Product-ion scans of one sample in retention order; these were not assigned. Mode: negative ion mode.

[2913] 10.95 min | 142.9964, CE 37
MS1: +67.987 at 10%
over 30%: [75.0088]
10 to 30%: [71.7193; 71.7228; 107.7164]
up to 10%: [60.3497; 69.5913; 69.8298; 71.7758; 107.5897; 132.3901]

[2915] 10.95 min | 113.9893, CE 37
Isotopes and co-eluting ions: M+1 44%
over 30%: [51.2140; 52.1173; 52.9592; 75.6920; 78.9385; 100.6847]

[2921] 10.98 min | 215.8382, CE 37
over 30%: [126.9053; 215.8383]
up to 10%: [71.2308; 71.2342; 79.7647; 83.5820; 126.7584; 149.7230]

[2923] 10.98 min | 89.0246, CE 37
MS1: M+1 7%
over 30%: [69.1955; 81.3492; 87.5044; 89.0245]

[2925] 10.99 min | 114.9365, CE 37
over 30%: [114.9365]
up to 10%: [71.0277; 81.7927; 90.9072]

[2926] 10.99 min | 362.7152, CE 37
over 30%: [71.0363; 126.9052; 362.7154]
10 to 30%: [312.7351]
up to 10%: [112.0380]

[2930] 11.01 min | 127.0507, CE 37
over 30%: [126.9051]
up to 10%: [127.0513]

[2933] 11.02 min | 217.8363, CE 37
over 30%: [126.9054; 217.8364]
up to 10%: [72.0117; 106.0535]

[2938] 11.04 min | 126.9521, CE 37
over 30%: [126.9053]
up to 10%: [127.0489]

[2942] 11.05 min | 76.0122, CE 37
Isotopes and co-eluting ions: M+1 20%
over 30%: [71.3628; 76.0123]
10 to 30%: [55.5693; 68.4105; 69.2098; 70.2446]

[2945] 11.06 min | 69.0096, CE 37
over 30%: [56.1720; 57.0391; 61.5258; 62.1238; 62.6775; 69.0095]

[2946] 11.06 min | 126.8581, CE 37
over 30%: [126.9053]

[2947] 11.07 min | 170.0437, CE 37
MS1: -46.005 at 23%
over 30%: [102.0561]
up to 10%: [56.1752; 56.9874; 57.4598; 57.6179; 69.8094; 126.8705; 140.2798]

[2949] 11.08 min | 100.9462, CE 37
over 30%: [100.9463]
up to 10%: [84.9514]

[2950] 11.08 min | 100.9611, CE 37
over 30%: [84.9514]

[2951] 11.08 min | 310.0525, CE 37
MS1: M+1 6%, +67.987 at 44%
over 30%: [102.0562; 126.9050; 170.0430; 174.0776]

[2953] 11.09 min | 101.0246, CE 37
over 30%: [84.9514]

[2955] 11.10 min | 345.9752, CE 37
over 30%: [100.9464]
10 to 30%: [84.8264; 114.3526; 248.1500; 305.5734; 332.5939]

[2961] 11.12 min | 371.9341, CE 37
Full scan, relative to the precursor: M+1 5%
over 30%: [126.9053]
up to 10%: [126.7571]

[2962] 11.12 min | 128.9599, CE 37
over 30%: [50.6834; 52.1870; 52.9709]

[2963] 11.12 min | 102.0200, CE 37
over 30%: [63.8280; 83.0563; 89.0918; 100.2638]

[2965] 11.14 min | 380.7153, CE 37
over 30%: [126.9053]
10 to 30%: [380.7154]

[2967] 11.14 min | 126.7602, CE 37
over 30%: [126.9052]
up to 10%: [127.0514]

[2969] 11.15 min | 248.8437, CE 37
over 30%: [98.9492]
10 to 30%: [126.9053; 248.8436]
up to 10%: [112.9859]

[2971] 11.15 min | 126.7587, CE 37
over 30%: [126.9053]
up to 10%: [126.7568; 127.0486]

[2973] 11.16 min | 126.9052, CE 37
over 30%: [126.9054]
up to 10%: [127.0551]

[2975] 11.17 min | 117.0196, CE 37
over 30%: [73.0296]
10 to 30%: [54.1642]

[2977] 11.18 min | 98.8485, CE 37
over 30%: [82.9545]

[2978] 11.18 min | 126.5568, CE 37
over 30%: [126.9054]

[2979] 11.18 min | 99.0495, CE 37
over 30%: [82.9543]

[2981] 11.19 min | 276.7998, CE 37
over 30%: [126.9054; 276.8000]

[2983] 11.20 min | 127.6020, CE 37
over 30%: [70.9920; 114.9941]

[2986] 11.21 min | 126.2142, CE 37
over 30%: [71.1117; 71.1158; 126.2175]
10 to 30%: [92.2435; 119.8126]

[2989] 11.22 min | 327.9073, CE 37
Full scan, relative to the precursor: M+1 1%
over 30%: [126.9053]
up to 10%: [69.8095; 178.7184]

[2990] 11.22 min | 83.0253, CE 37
over 30%: [83.0252]
up to 10%: [60.5835]

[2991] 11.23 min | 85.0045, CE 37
over 30%: [85.0047]
10 to 30%: [51.0181; 51.1564; 52.5950; 61.1246; 67.1169; 78.4063]

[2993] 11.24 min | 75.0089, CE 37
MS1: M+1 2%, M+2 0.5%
over 30%: [75.0089]
up to 10%: [72.9933]

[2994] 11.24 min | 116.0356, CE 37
over 30%: [57.0505; 72.3905; 97.6505; 103.2562; 106.7887; 114.4430]

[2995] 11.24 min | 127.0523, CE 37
over 30%: [126.9053]

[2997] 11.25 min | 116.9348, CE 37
over 30%: [73.0297; 116.9349]
up to 10%: [90.0534]

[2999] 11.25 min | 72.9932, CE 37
over 30%: [63.2049; 72.9931]

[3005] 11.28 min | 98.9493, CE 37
over 30%: [98.9493]
up to 10%: [82.9543]

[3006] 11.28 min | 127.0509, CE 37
over 30%: [126.9052]
up to 10%: [127.0515]

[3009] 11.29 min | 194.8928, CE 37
over 30%: [126.9052]
up to 10%: [75.0088; 99.0090; 129.0196; 194.8928]

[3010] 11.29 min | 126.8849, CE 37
over 30%: [126.9054]
up to 10%: [127.0496]

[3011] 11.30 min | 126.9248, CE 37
over 30%: [126.9052]
up to 10%: [127.0498]

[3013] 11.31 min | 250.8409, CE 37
over 30%: [100.9463]
10 to 30%: [250.8411]
up to 10%: [71.1036; 126.9056]

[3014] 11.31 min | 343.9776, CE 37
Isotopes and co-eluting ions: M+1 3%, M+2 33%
over 30%: [71.1961; 98.9494]
up to 10%: [61.0824; 73.2902; 76.5706; 88.6435; 88.8776; 99.4042; 147.6504]

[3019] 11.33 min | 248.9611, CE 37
over 30%: [98.9492]
10 to 30%: [126.9054]
up to 10%: [112.9857]

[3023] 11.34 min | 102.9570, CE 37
over 30%: [59.0138]
up to 10%: [52.9813; 72.8858]

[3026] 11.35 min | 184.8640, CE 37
over 30%: [126.9053; 184.8643]
up to 10%: [72.4148; 95.7083; 116.6235; 127.3667; 165.9249]

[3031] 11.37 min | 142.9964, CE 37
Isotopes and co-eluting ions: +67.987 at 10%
over 30%: [75.0089]
10 to 30%: [85.8117]

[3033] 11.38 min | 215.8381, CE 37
over 30%: [126.9053; 215.8381]
10 to 30%: [71.0509]
up to 10%: [122.1176]

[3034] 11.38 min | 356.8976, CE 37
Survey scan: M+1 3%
over 30%: [126.9053]
up to 10%: [51.1778; 61.7733; 72.5413; 78.6624; 88.4667; 104.3647; 163.5709; 215.6913; 221.0754; 239.6296; 262.9810]

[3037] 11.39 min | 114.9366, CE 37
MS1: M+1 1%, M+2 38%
over 30%: [114.9366]
up to 10%: [58.4698; 65.6125; 73.4067; 95.3678]

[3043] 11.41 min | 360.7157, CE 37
over 30%: [126.9056; 360.7164]
up to 10%: [118.1488; 121.8379]

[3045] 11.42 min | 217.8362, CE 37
over 30%: [126.9053; 217.8368]
10 to 30%: [71.0288]
up to 10%: [68.0119; 69.9189; 78.0553; 109.8943; 143.9424]

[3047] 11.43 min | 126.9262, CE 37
over 30%: [126.9054]
up to 10%: [127.0491]

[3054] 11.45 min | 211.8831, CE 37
over 30%: [126.9054]
up to 10%: [137.0327; 148.9360; 211.8831]

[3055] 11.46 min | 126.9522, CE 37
over 30%: [126.9054]
up to 10%: [127.0496]

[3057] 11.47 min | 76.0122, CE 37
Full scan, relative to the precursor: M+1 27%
over 30%: [76.0124]
up to 10%: [53.0307; 54.4857; 54.6441; 54.8523; 54.8691; 55.0707; 55.9101; 58.5144; 58.9068; 60.5463; 61.5437; 63.4363; 64.0859; 64.2119; 64.9275; 67.4822; 74.4464]

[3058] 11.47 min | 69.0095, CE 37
over 30%: [68.9959; 69.0097]

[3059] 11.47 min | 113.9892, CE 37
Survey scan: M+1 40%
over 30%: [58.3906; 73.8621; 79.4974; 80.8757; 95.1948]

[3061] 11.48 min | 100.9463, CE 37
over 30%: [100.9464]
up to 10%: [84.9516]

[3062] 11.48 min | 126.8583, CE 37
over 30%: [126.9053]

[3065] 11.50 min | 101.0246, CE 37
over 30%: [84.9513]

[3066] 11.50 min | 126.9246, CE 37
over 30%: [126.9053]

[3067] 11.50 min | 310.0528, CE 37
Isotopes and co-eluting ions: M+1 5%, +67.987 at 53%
over 30%: [102.0561; 126.9050; 170.0438; 174.0773]
10 to 30%: [67.9718]

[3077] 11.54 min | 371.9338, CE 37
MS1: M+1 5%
over 30%: [126.9053]

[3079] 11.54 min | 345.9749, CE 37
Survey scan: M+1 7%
over 30%: [100.9461]
10 to 30%: [53.7047; 73.5221; 82.6555; 122.2270]

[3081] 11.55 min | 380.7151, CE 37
over 30%: [126.9052]
10 to 30%: [380.7153]

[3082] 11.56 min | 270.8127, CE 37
over 30%: [126.9051]
up to 10%: [270.8136]

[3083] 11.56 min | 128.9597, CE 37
over 30%: [86.5490; 117.2180; 121.1323; 125.2608]

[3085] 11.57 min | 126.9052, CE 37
over 30%: [126.9053]

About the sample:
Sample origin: Mus musculus
MS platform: Thermo Q Exactive Plus Orbitrap
Genotype: GLS2 knockout
Material: primary hepatocytes
Treatment: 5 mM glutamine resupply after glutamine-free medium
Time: 60 min after glutamine
This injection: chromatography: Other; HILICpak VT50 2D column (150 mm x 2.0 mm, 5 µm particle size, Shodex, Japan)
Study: GLS2KO vs WT mouse hepatocytes
